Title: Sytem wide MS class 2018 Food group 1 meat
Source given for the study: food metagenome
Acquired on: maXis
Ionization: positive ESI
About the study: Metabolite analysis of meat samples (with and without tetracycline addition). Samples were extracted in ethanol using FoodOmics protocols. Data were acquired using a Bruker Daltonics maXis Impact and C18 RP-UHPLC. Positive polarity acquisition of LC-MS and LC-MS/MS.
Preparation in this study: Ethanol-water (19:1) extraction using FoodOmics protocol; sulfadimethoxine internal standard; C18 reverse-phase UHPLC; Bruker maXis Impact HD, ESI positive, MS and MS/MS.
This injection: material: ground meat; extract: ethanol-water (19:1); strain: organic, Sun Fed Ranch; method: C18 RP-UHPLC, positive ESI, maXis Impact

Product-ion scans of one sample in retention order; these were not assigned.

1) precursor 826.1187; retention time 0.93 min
146.0617[23], 188.0697[239], 189.0726[47], 205.0974[103], 206.0982[21]
622.0280[999], 623.0322[161], 624.0306[29], 644.0063[29]

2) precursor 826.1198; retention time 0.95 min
188.0710[274], 203.0527[37], 205.0972[106], 622.0277[999], 623.0340[162]
624.0336[42]

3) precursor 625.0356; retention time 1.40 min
393.9711[23], 455.9863[21], 475.9938[21], 477.9899[44], 540.0056[113]
558.0164[44], 622.0287[999], 623.0318[185]

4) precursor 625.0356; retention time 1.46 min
393.9716[27], 455.9879[21], 475.9929[24], 477.9903[37], 540.0062[116]
558.0170[39], 622.0290[999], 623.0317[201]

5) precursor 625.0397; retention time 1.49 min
393.9704[27], 455.9875[24], 475.9945[30], 477.9881[45], 540.0057[112]
558.0155[41], 622.0287[999], 623.0314[183]

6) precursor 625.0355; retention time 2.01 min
475.9920[25], 477.9894[42], 540.0059[104], 558.0165[35], 622.0289[999]
623.0315[188]

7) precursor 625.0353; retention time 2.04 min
393.9692[29], 455.9874[23], 475.9941[30], 477.9896[48], 540.0062[122]
558.0161[49], 622.0291[999], 623.0327[185]

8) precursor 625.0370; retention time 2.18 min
393.9703[23], 455.9877[23], 475.9940[27], 477.9894[44], 540.0060[113]
558.0160[38], 622.0290[999], 623.0317[188]

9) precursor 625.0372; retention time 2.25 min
393.9707[24], 475.9929[30], 477.9885[47], 540.0060[105], 558.0173[41]
622.0290[999], 623.0320[190]

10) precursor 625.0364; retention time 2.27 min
393.9704[24], 455.9881[21], 475.9933[28], 477.9899[45], 540.0056[120]
558.0164[41], 622.0284[999], 623.0319[186]

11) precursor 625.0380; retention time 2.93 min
393.9709[27], 455.9883[21], 477.9890[49], 540.0051[111], 558.0175[40]
622.0291[999], 623.0319[189]

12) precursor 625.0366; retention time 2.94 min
393.9711[25], 455.9875[21], 475.9931[29], 477.9891[48], 540.0064[119]
558.0168[38], 622.0289[999], 623.0319[187]

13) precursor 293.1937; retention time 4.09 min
72.0820[160], 138.1286[31], 157.0527[50], 175.0623[83], 189.0799[80]
193.0741[63], 193.1213[56], 194.0840[147], 202.1280[55], 207.0922[78]
212.0956[396], 213.0983[32], 230.1065[999], 231.1103[81], 239.1085[37]
248.1174[528], 249.1199[75], 257.1182[139]

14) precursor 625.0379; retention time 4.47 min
393.9700[25], 455.9874[20], 475.9937[21], 477.9892[42], 540.0056[116]
558.0157[40], 622.0289[999], 623.0313[180]

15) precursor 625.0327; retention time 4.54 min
393.9707[24], 475.9936[26], 477.9901[45], 540.0065[109], 558.0164[39]
622.0289[999], 623.0315[200]

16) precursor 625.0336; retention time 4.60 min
393.9695[24], 455.9869[20], 475.9927[26], 477.9885[49], 540.0058[111]
558.0174[38], 622.0284[999], 623.0312[191]

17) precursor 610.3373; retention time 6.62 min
95.0818[44], 220.0385[111], 337.2744[999], 338.2773[181]

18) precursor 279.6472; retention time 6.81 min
104.1072[457], 112.9897[181], 125.0001[289], 131.0026[110], 136.9300[152]
136.9996[100], 139.0314[100], 154.9428[162], 162.9503[141], 163.0107[105]
172.9528[382], 180.9569[330], 184.0734[999], 190.9617[208], 198.9671[377]
210.9673[136], 216.9778[136], 228.9791[201]

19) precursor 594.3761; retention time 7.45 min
164.9314[39], 184.0734[999], 185.0762[57], 505.2234[110], 591.4089[121]
592.2578[43], 594.3730[117]

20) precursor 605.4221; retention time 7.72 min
124.9996[32], 184.0732[339], 245.1395[32], 425.3205[31], 605.4233[999]

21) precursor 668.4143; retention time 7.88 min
137.0612[158], 138.0624[25], 184.0747[79], 239.1272[28], 267.2602[32]
268.2691[30], 341.3077[76], 477.3575[999], 478.3625[356], 479.3648[61]

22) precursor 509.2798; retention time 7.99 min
124.9982[95], 184.0723[104], 185.0793[55], 240.1017[58], 453.2174[146]
509.2772[999]

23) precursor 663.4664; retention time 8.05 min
184.0740[131], 663.4668[999]

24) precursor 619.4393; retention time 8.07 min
184.0732[398], 289.9431[50], 291.9352[41], 331.9550[87], 333.9514[53]
351.9600[81], 353.9555[45], 393.9717[176], 413.9774[161], 415.9707[109]
455.9886[151], 457.9885[61], 475.9917[211], 477.9898[364], 540.0062[999]
541.0095[62], 558.0166[332], 619.4400[936]

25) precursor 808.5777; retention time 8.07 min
86.0972[35], 125.0052[28], 146.9837[147], 184.0730[999], 185.0773[81]
603.5372[47], 604.5291[35], 625.5170[109], 626.5130[42], 627.5293[33]
650.4426[28], 690.4777[27], 749.5095[107], 750.5093[41], 751.5231[26]
772.5544[29], 790.5656[41], 808.5810[247]

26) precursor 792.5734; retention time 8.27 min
146.9792[52], 184.0731[999], 185.0763[85], 186.0708[40], 341.3048[59]
605.5518[455], 606.5484[221], 607.5608[77], 733.5177[56], 774.5579[37]
792.5693[51]

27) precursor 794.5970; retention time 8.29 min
125.0000[71], 146.9815[53], 184.0728[999], 185.0767[126], 605.5594[108]
606.5500[301], 607.5623[116], 733.5071[67], 735.5345[60], 792.5705[83]
794.5994[112]

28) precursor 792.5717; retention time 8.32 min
146.9803[53], 184.0733[999], 185.0779[95], 186.0746[35], 605.5518[333]
606.5555[243], 607.5666[45], 733.5051[35], 735.5220[36], 792.5833[61]

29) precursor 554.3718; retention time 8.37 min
283.2639[34], 299.1976[81], 554.3729[999]

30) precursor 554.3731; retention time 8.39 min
340.3197[50], 554.3722[999]

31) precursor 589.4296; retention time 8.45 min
558.0229[26], 587.5478[167], 589.4274[999]

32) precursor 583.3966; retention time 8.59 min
558.0166[58], 583.3915[999]

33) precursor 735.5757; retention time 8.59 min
124.9978[28], 184.0732[650], 185.0794[39], 186.0757[33], 379.2813[999]
380.2866[207]

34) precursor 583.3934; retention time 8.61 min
558.0087[22], 583.3947[999]

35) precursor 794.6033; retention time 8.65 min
125.0009[60], 146.9808[95], 184.0733[999], 185.0764[52], 496.4016[52]
605.5613[84], 606.5535[399], 607.5614[111], 733.5087[51], 792.5845[48]
794.6023[120]

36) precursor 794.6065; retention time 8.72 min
86.0967[79], 146.9793[137], 184.0739[999], 185.0737[107], 605.5520[112]
606.5562[352], 607.5547[79], 608.5496[69], 733.5154[85], 735.5262[47]
736.5412[44], 791.5641[58], 792.5933[64], 794.5965[150]

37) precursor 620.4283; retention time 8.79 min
229.1430[65], 289.9433[53], 331.9533[107], 333.9467[41], 351.9604[91]
393.9699[217], 413.9747[118], 415.9742[92], 416.9647[35], 455.9893[161]
457.9856[46], 475.9945[184], 477.9900[317], 478.9849[46], 540.0066[999]
541.0080[98], 558.0170[323], 559.0223[47]

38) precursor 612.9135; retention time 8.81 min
612.4128[999], 612.4882[37], 612.9166[819]

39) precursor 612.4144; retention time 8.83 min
158.9659[20], 200.9525[22], 612.4128[999]

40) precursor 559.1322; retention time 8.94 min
559.1307[999], 559.4005[35]

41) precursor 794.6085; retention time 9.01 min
86.0974[62], 124.9977[53], 146.9819[181], 184.0734[999], 185.0766[84]
307.3009[65], 327.2284[40], 605.5540[80], 606.5536[261], 607.5606[95]
613.4930[46], 733.5044[100], 735.5289[131], 736.5363[107], 737.5057[55]
791.5634[62], 792.5868[130], 794.6052[228]

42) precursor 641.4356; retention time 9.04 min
184.0724[24], 641.4341[999]

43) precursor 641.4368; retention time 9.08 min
641.3496[20], 641.4343[999]

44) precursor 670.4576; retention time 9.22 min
184.0730[56], 670.4571[999]

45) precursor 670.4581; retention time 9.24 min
184.0730[63], 670.4567[999]

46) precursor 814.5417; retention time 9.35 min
146.9812[86], 184.0730[999], 185.0775[75], 207.9980[250], 341.3065[55]
605.5508[110], 606.5613[49], 627.4661[108], 628.4657[76], 631.5626[56]
632.5705[39], 673.5036[64], 751.4574[37], 752.4708[43], 810.5956[51]
812.5408[105], 812.6123[75], 814.5494[69]

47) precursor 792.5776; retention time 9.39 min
125.0010[47], 146.9837[48], 184.0737[999], 185.0759[82], 224.1049[25]
265.2517[28], 339.2861[29], 341.3087[34], 352.2826[26], 604.5450[24]
605.5503[350], 606.5571[151], 735.5308[44], 789.5441[36], 790.5601[35]

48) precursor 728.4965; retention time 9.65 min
184.0743[287], 184.8963[30], 226.9486[33], 335.2592[51], 339.2906[131]
728.4989[999]

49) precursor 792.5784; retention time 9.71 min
124.9999[20], 146.9805[93], 184.0734[999], 185.0753[72], 186.0819[36]
265.2554[22], 267.2708[21], 341.3074[30], 352.2977[24], 605.5528[396]
606.5547[181], 607.5648[29], 611.4673[32], 733.5182[50], 734.5165[26]
735.4600[70], 735.5266[20], 737.5128[28]

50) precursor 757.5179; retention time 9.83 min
124.9998[30], 184.0738[999], 185.0768[50], 615.4929[31], 757.5201[301]

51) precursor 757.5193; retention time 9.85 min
184.0740[999], 185.0791[69], 390.2785[30], 583.5038[23], 757.5214[416]

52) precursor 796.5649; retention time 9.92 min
86.0961[46], 124.9981[43], 146.9809[161], 184.0731[999], 185.0768[61]
353.3094[74], 589.5474[34], 591.5266[35], 611.4711[52], 613.4876[102]
614.4890[64], 615.5288[56], 733.5170[37], 735.5355[78], 736.5318[48]
737.4833[150], 793.5803[50], 794.5963[63]

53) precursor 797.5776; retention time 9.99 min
146.9818[147], 184.0736[999], 185.0762[43], 353.3061[53], 591.5390[58]
611.4608[26], 613.4774[33], 613.5157[56], 615.5428[28], 735.5298[50]
736.5452[32], 737.5030[60], 738.4828[36], 739.5267[59], 794.6016[95]
795.5394[26], 795.6062[65], 797.5849[56]

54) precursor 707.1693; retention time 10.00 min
200.9491[21], 707.1706[999]

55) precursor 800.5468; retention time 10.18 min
146.9794[86], 184.0732[999], 185.0817[57], 226.9519[39], 341.3065[85]
342.3120[71], 353.3052[95], 569.4189[56], 615.5378[73], 625.5142[109]
639.5012[45], 710.4622[73], 711.4564[53], 739.5299[77], 740.5258[48]
796.5791[45], 797.5618[41], 798.5927[128]

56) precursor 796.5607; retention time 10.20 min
146.9827[244], 184.0735[999], 226.9533[65], 353.3095[62], 611.4655[170]
612.4670[113], 613.4949[102], 708.4506[93], 734.5177[81], 735.4614[102]
735.5286[95], 736.5254[57], 737.4898[125], 738.5054[62], 739.5328[83]
793.5749[63], 794.5297[75], 794.5915[87]

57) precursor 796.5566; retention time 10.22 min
146.9803[280], 164.9936[85], 184.0735[999], 226.9515[104], 246.0832[108]
353.3032[68], 591.5330[74], 611.4630[127], 612.4717[108], 613.4863[107]
735.4653[84], 735.5386[74], 737.4769[122], 738.4904[81], 739.5187[78]
794.5385[84], 794.6051[131], 796.5464[127]

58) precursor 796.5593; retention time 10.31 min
146.9812[241], 184.0739[999], 246.0878[61], 591.5445[61], 611.4709[61]
613.5053[73], 614.4805[91], 615.5270[75], 639.4948[66], 649.3875[71]
708.4568[71], 709.4604[62], 734.5142[83], 735.5275[124], 737.4827[72]
738.4782[83], 793.5968[63], 794.6031[104]

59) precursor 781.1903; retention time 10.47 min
146.9823[42], 184.0730[195], 185.0770[30], 200.9531[32], 216.9217[16]
226.9495[18], 639.4868[22], 641.5116[33], 721.4826[25], 721.5287[22]
723.4986[22], 781.1884[999]

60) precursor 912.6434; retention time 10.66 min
200.9519[52], 216.9210[53], 226.9502[116], 912.6432[999]
